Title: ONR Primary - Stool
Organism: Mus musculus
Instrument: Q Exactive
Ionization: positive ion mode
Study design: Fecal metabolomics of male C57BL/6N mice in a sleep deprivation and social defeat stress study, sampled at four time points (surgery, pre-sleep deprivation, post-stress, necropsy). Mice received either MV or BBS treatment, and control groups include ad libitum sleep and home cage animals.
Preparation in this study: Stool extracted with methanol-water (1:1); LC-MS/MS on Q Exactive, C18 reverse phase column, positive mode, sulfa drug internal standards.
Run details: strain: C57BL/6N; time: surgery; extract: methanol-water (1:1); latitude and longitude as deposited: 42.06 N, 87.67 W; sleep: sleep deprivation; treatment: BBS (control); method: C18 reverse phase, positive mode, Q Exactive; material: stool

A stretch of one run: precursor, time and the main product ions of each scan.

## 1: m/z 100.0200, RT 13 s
58.998 69
59.941 3
59.999 4
77.008 52
78.009 3
82.014 100
83.014 5
95.019 10

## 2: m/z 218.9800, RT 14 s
84.081 2
84.960 8
134.999 3
162.994 3
172.978 3
190.988 20
191.989 2
200.973 16
201.974 2
218.984 100

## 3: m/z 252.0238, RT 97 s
129.022 4
207.077 33
233.092 51
234.095 9
252.024 100

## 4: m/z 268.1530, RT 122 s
84.080 10
85.040 13
100.878 6
125.937 6
152.950 6
153.866 7
193.970 6
250.143 9
268.151 100

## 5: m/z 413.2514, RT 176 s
70.065 8
72.081 5
81.070 3
84.081 11
86.097 4
377.280 3
413.252 100

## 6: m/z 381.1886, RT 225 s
70.065 6
84.081 9
95.086 8
156.077 6
157.101 6
362.236 6
363.178 9
363.224 7
364.250 7
381.185 100

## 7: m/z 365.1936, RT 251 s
81.070 6
84.081 7
95.085 5
169.100 6
303.191 9
318.205 5
334.213 5
346.240 6
347.183 8
365.194 100

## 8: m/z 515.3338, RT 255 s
107.085 7
252.295 8
451.240 16
515.334 100

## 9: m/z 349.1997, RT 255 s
67.054 81
81.070 78
84.081 88
93.070 55
95.085 95
105.070 55
109.101 58
125.096 55
223.147 67
333.206 100

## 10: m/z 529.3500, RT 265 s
84.081 4
95.085 7
97.102 4
162.001 4
182.101 4
224.796 4
236.150 7
293.212 6
332.084 4
529.349 100

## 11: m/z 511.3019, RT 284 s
65.961 2
81.070 3
84.081 3
93.071 2
183.898 2
493.364 3
511.301 100

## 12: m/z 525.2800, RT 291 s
79.945 5
95.086 12
105.070 7
121.101 7
133.101 6
154.895 7
260.136 7
348.254 10
463.287 7
525.278 100

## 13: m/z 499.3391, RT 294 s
95.086 94
105.069 80
107.085 85
119.086 100
121.101 84
139.111 80
145.102 83
185.133 89
275.200 90
293.212 95

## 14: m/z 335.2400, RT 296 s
67.055 59
81.070 79
95.086 65
109.101 73
145.101 79
157.102 74
159.117 65
211.148 58
317.178 100
317.216 73

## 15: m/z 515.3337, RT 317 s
61.947 3
62.945 3
95.085 4
119.085 6
326.176 5
392.114 7
497.323 8
515.327 100

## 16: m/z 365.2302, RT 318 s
81.070 11
95.085 8
109.101 9
119.086 9
121.101 9
135.117 10
159.117 12
183.114 9
347.265 8
365.229 100

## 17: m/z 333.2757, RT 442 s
82.095 6
89.018 5
118.986 6
153.187 6
333.276 100

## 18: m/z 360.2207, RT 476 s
184.047 7
271.299 8
319.194 88
337.205 100

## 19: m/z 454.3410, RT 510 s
54.953 1
86.045 2
172.049 11
305.281 7
454.341 100

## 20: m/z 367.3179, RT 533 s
95.085 6
142.083 5
206.866 6
367.318 100

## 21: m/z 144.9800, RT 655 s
62.929 20
103.955 11
120.965 2
121.966 100
144.982 5

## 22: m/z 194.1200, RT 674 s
58.015 5
58.066 13
135.044 53
175.056 6
194.117 100

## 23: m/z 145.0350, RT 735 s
62.929 3
78.997 2
84.960 17
97.008 7
102.970 4
103.955 2
104.008 3
121.966 21
122.019 100
145.035 2
